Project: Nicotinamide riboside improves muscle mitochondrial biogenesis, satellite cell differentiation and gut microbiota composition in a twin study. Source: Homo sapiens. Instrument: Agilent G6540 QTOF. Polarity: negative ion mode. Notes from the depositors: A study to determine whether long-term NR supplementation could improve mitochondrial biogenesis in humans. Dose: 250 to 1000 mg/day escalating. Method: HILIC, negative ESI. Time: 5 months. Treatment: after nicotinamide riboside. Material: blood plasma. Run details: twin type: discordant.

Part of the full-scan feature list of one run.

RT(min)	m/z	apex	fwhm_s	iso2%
10.46	388.996	8.6e2	21	-
10.47	358.995	1.2e3	18	-
10.47	338.990	8.3e2	8	-
10.48	548.996	8.8e2	6	-
10.48	354.996	8.5e2	13	-
10.49	756.997	8.7e2	8	-
10.49	292.990	8.5e2	7	-
10.50	535.000	9.9e2	21	-
10.50	379.004	8.5e2	2	-
10.51	406.990	8.9e2	5	-
10.53	356.997	1.1e3	9	-
10.53	432.993	9.4e2	24	-
10.54	240.992	9.8e2	20	-
10.54	376.990	8.9e2	7	-
10.54	586.996	8.6e2	17	-
10.54	458.989	8.4e2	4	-
10.54	505.000	8.4e2	9	-
10.55	718.999	8.5e2	9	-
10.57	522.995	9.6e2	14	-
10.58	454.995	8.8e2	22	-
10.58	566.994	8.3e2	7	-
10.60	180.974	1.1e3	31	-
10.60	378.996	1.0e3	13	-
10.60	318.989	9.4e2	10	-
10.60	562.990	8.4e2	7	-
10.60	552.994	8.2e2	4	-
10.61	384.997	1.1e3	3	-
10.61	314.989	1.0e3	12	-
10.61	230.986	9.0e2	9	-
10.61	406.990	8.5e2	7	-
10.62	408.996	1.1e3	7	-
10.62	450.993	9.5e2	15	-
10.62	483.000	8.8e2	9	-
10.63	394.986	8.3e2	9	-
10.63	416.994	8.3e2	15	-
10.64	472.997	1.1e3	34	-
10.64	550.992	8.6e2	10	-
10.64	532.997	8.4e2	16	-
10.64	340.996	8.3e2	16	-
10.64	557.004	8.2e2	5	-
10.65	470.993	9.4e2	19	-
10.65	308.994	9.1e2	4	-
10.66	484.995	9.3e2	8	-
10.66	680.999	8.2e2	13	-
10.68	180.988	1.2e3	23	-
10.68	490.996	9.1e2	32	-
10.69	699.001	8.5e2	24	-
10.72	356.995	1.0e3	7	-
10.72	450.997	8.2e2	6	-
10.73	119.036	1.1e3	20	-
10.73	382.999	1.1e3	2	-
10.75	346.995	8.4e2	3	-
10.78	460.994	9.0e2	9	-
10.80	342.986	1.1e3	2	-
10.80	474.999	8.9e2	6	-
10.80	523.004	8.8e2	4	-
10.80	480.999	8.3e2	7	-
10.81	324.994	1.0e3	9	-
10.81	549.001	9.5e2	14	-
10.81	506.997	8.5e2	6	-
10.83	544.997	8.5e2	9	-
10.83	579.006	8.5e2	21	-
10.84	504.997	1.1e3	4	-
10.84	440.996	9.5e2	6	-
10.84	314.994	9.5e2	8	-
10.84	490.993	9.5e2	4	-
10.85	595.006	9.8e2	4	-
10.85	569.005	8.7e2	7	-
10.85	278.989	8.3e2	9	-
10.86	530.992	1.0e3	15	-
10.86	442.991	8.4e2	9	-
10.87	180.990	9.5e2	6	-
10.87	512.996	9.0e2	12	-
10.87	661.007	8.9e2	4	-
10.87	604.998	8.6e2	15	-
10.88	537.003	9.0e2	12	-
10.88	535.001	8.8e2	9	-
10.88	366.991	8.4e2	6	-
10.89	421.004	1.1e3	6	-
10.89	660.998	1.1e3	13	-
10.89	382.996	1.0e3	17	-
10.89	751.009	9.1e2	9	-
10.89	500.997	8.8e2	17	-
10.89	574.998	8.7e2	10	-
10.89	529.003	8.6e2	8	-
10.89	761.004	8.5e2	18	-
10.90	280.986	1.2e3	6	-
10.90	492.993	1.0e3	7	-
10.90	721.012	8.7e2	6	-
10.91	341.003	1.3e3	6	-
10.91	314.990	1.3e3	7	-
10.91	564.996	1.1e3	14	-
10.91	496.992	9.7e2	5	-
10.91	602.996	9.2e2	18	-
10.91	388.992	8.5e2	5	-
10.91	443.000	8.4e2	4	-
10.91	609.001	8.2e2	11	-
10.92	865.009	1.0e3	32	-
10.92	745.004	8.9e2	11	-
10.92	566.999	8.7e2	11	-
10.92	678.998	8.5e2	11	-
10.92	690.998	8.4e2	5	-
10.93	316.990	1.0e3	4	-
10.93	671.006	9.1e2	16	-
10.93	511.004	8.7e2	6	-
10.93	262.995	8.5e2	4	-
10.94	716.999	1.1e3	5	-
10.94	582.997	1.1e3	15	-
10.94	819.010	1.1e3	7	-
10.94	298.995	1.0e3	17	-
10.94	292.987	9.3e2	12	-
10.94	402.995	8.4e2	3	-
10.94	707.008	8.4e2	5	-
10.95	334.996	1.0e3	13	-
10.95	556.995	9.8e2	10	-
10.95	837.017	9.7e2	7	-
10.95	606.996	9.3e2	15	-
10.95	274.994	8.6e2	10	-
10.96	444.992	1.2e3	4	-
10.96	434.996	1.1e3	17	-
10.96	756.995	1.0e3	8	-
10.96	590.992	9.9e2	6	-
10.96	360.994	8.2e2	14	-
10.97	422.998	1.2e3	18	-
10.97	226.994	1.2e3	15	-
10.97	644.993	1.1e3	14	-
10.97	424.990	1.0e3	10	-
10.97	412.998	9.7e2	12	-
10.97	404.994	9.3e2	15	-
10.97	779.004	8.7e2	24	-
10.98	286.989	1.1e3	11	-
10.98	506.997	9.7e2	9	-
10.98	414.998	9.4e2	6	-
10.98	242.988	9.4e2	12	-
10.98	657.007	8.9e2	4	-
10.98	587.003	8.9e2	4	-
10.98	903.009	8.6e2	14	-
10.98	994.951	8.4e2	6	-
10.98	985.014	8.4e2	11	-
10.98	757.006	8.3e2	14	-
10.98	310.992	8.3e2	15	-
10.98	951.009	8.3e2	15	-
10.98	961.018	8.2e2	9	-
10.99	372.998	1.3e3	20	-
10.99	379.000	1.2e3	4	-
10.99	614.998	1.2e3	18	-
10.99	525.000	1.2e3	3	-
10.99	550.998	1.2e3	9	-
10.99	639.002	1.1e3	13	-
10.99	398.995	1.1e3	20	-
10.99	539.000	1.0e3	6	-
10.99	643.004	1.0e3	10	-
10.99	767.004	9.1e2	19	-
10.99	328.995	9.1e2	9	-
10.99	813.008	9.1e2	16	-
10.99	715.009	9.1e2	5	-
10.99	799.008	8.9e2	11	-
10.99	743.007	8.4e2	21	-
11.00	504.991	1.1e3	5	-
11.00	579.005	1.1e3	8	-
11.00	725.002	1.0e3	20	-
11.00	342.990	1.0e3	6	-
11.00	388.997	1.0e3	4	-
11.00	689.000	9.7e2	13	-
11.00	320.995	9.7e2	13	-
11.00	364.995	8.7e2	5	-
11.00	916.999	8.2e2	7	-
11.00	695.009	8.2e2	6	-
11.01	426.990	1.3e3	23	-
11.01	588.997	1.1e3	21	-
11.01	765.009	8.4e2	26	-
11.02	444.986	1.2e3	14	-
11.02	428.993	1.2e3	7	-
11.02	586.996	1.1e3	14	-
11.02	632.995	1.0e3	16	-
11.03	542.999	1.2e3	3	-
11.03	432.996	1.2e3	15	-
11.03	683.002	1.1e3	32	-
11.03	535.003	1.1e3	9	-
11.03	362.996	8.9e2	23	-
11.03	781.004	8.8e2	21	-
11.04	456.995	1.3e3	20	-
11.04	584.996	1.1e3	4	-
11.04	711.006	1.1e3	17	-
11.04	336.995	1.1e3	7	-
11.05	259.000	1.3e3	17	-
11.05	534.995	1.2e3	23	-
11.05	515.001	1.2e3	12	-
11.05	754.999	1.2e3	25	-
11.05	526.992	1.2e3	4	-
11.05	750.997	1.0e3	5	-
11.05	360.992	9.6e2	9	-
11.05	847.015	9.2e2	10	-
11.05	288.996	8.8e2	7	-
11.06	657.001	1.3e3	11	-
11.06	482.996	1.2e3	34	-
11.06	340.995	1.2e3	9	-
11.06	346.994	1.1e3	13	-
11.06	603.003	1.1e3	5	-
11.06	692.998	1.0e3	21	-
